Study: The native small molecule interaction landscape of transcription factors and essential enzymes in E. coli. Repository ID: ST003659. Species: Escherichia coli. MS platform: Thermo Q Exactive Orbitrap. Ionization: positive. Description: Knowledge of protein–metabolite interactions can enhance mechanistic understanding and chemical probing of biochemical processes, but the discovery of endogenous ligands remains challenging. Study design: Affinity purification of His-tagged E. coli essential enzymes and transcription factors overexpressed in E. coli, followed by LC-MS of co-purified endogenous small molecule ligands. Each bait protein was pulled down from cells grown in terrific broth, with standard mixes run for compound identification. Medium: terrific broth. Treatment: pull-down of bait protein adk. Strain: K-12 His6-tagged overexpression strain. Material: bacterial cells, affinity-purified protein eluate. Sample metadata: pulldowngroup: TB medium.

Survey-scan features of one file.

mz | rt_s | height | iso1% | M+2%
180.101 | 460 | 1.2e5 | - | -
118.020 | 460 | 1.1e5 | - | -
527.444 | 462 | 1.0e6 | - | -
546.455 | 462 | 1.5e5 | - | -
405.277 | 462 | 1.2e5 | - | -
511.449 | 464 | 3.6e6 | 28 | -
155.154 | 464 | 1.6e5 | - | -
541.460 | 465 | 5.8e6 | 31 | -
557.454 | 465 | 1.9e6 | - | -
573.449 | 465 | 1.3e6 | - | -
242.283 | 467 | 8.8e6 | 17 | 2
118.156 | 467 | 8.1e5 | - | -
258.216 | 468 | 1.2e5 | - | -
677.536 | 470 | 1.3e6 | 36 | -
693.531 | 470 | 6.9e5 | - | -
709.526 | 470 | 6.7e5 | 49 | -
557.471 | 470 | 4.3e5 | 40 | -
118.151 | 470 | 1.7e5 | - | -
585.485 | 471 | 3.9e6 | 35 | 6
601.480 | 471 | 1.1e6 | - | -
617.475 | 471 | 1.0e6 | 41 | -
279.263 | 471 | 3.4e5 | - | -
319.190 | 471 | 2.2e5 | - | -
292.274 | 471 | 2.1e5 | - | -
118.225 | 471 | 1.3e5 | - | -
257.219 | 472 | 4.0e6 | - | -
402.357 | 472 | 9.7e4 | - | -
629.512 | 473 | 2.2e6 | 37 | -
525.464 | 473 | 1.1e6 | - | -
645.506 | 473 | 7.4e5 | - | -
118.087 | 473 | 6.2e5 | - | -
555.475 | 474 | 2.5e6 | 31 | -
661.501 | 474 | 1.0e6 | - | -
118.089 | 474 | 8.5e5 | - | -
571.470 | 474 | 6.6e5 | - | -
235.140 | 474 | 4.6e5 | - | -
141.102 | 474 | 1.5e5 | - | -
118.259 | 474 | 1.1e5 | - | -
503.386 | 478 | 1.9e5 | - | -
118.093 | 478 | 1.5e5 | - | -
599.501 | 479 | 1.2e6 | 38 | -
615.496 | 479 | 4.0e5 | - | -
643.527 | 483 | 7.6e5 | 44 | -
675.517 | 483 | 4.3e5 | - | -
659.522 | 483 | 2.9e5 | - | -
687.553 | 484 | 5.2e5 | - | -
121.130 | 484 | 9.7e4 | - | -
731.580 | 485 | 3.5e5 | - | -
625.553 | 485 | 2.1e5 | - | -
516.472 | 486 | 3.3e5 | - | -
642.398 | 487 | 4.0e5 | - | -
199.216 | 489 | 1.0e5 | - | -
1377.018 | 491 | 1.1e5 | - | -
421.271 | 492 | 1.0e5 | - | -
182.190 | 493 | 2.5e5 | - | -
242.283 | 495 | 4.6e7 | 18 | 2
612.503 | 495 | 5.1e5 | - | -
142.159 | 495 | 2.8e5 | - | -
118.156 | 496 | 1.0e6 | - | -
235.334 | 496 | 5.5e5 | - | -
518.406 | 496 | 1.4e5 | - | -
333.205 | 497 | 1.9e5 | - | -
792.581 | 498 | 3.1e5 | - | -
676.498 | 498 | 3.0e5 | - | -
297.216 | 498 | 1.8e5 | - | -
704.529 | 499 | 5.5e5 | 61 | -
748.555 | 499 | 5.3e5 | 52 | -
616.477 | 499 | 2.7e5 | - | -
720.523 | 499 | 2.3e5 | - | -
118.225 | 499 | 1.4e5 | - | -
471.398 | 500 | 7.1e5 | - | -
660.503 | 500 | 4.3e5 | - | -
632.472 | 500 | 2.1e5 | - | -
292.180 | 500 | 2.1e5 | - | -
141.102 | 500 | 1.6e5 | - | -
560.452 | 500 | 1.4e5 | - | -
369.202 | 502 | 1.1e5 | - | -
531.435 | 502 | 1.0e5 | - | -
1046.745 | 503 | 2.4e5 | - | -
1044.708 | 504 | 4.3e6 | 57 | -
1088.735 | 504 | 3.5e6 | 63 | -
912.630 | 504 | 3.5e6 | 51 | -
1104.729 | 504 | 2.4e6 | 60 | 24
1132.761 | 504 | 2.3e6 | - | -
1176.787 | 504 | 2.1e6 | - | -
868.604 | 504 | 1.9e6 | 60 | -
1148.755 | 504 | 1.8e6 | 62 | 33
928.625 | 504 | 1.6e6 | 48 | -
1220.813 | 504 | 1.4e6 | - | -
1192.781 | 504 | 1.3e6 | 69 | 34
1236.807 | 504 | 9.5e5 | 68 | -
1265.872 | 504 | 9.4e5 | 75 | -
1264.841 | 504 | 8.5e5 | - | -
884.599 | 504 | 7.9e5 | 55 | -
824.577 | 504 | 7.1e5 | 60 | -
1280.834 | 504 | 6.4e5 | - | -
1308.864 | 504 | 6.4e5 | - | -
1309.891 | 504 | 5.5e5 | 92 | -
840.572 | 504 | 3.9e5 | - | -
1397.945 | 504 | 3.6e5 | - | -
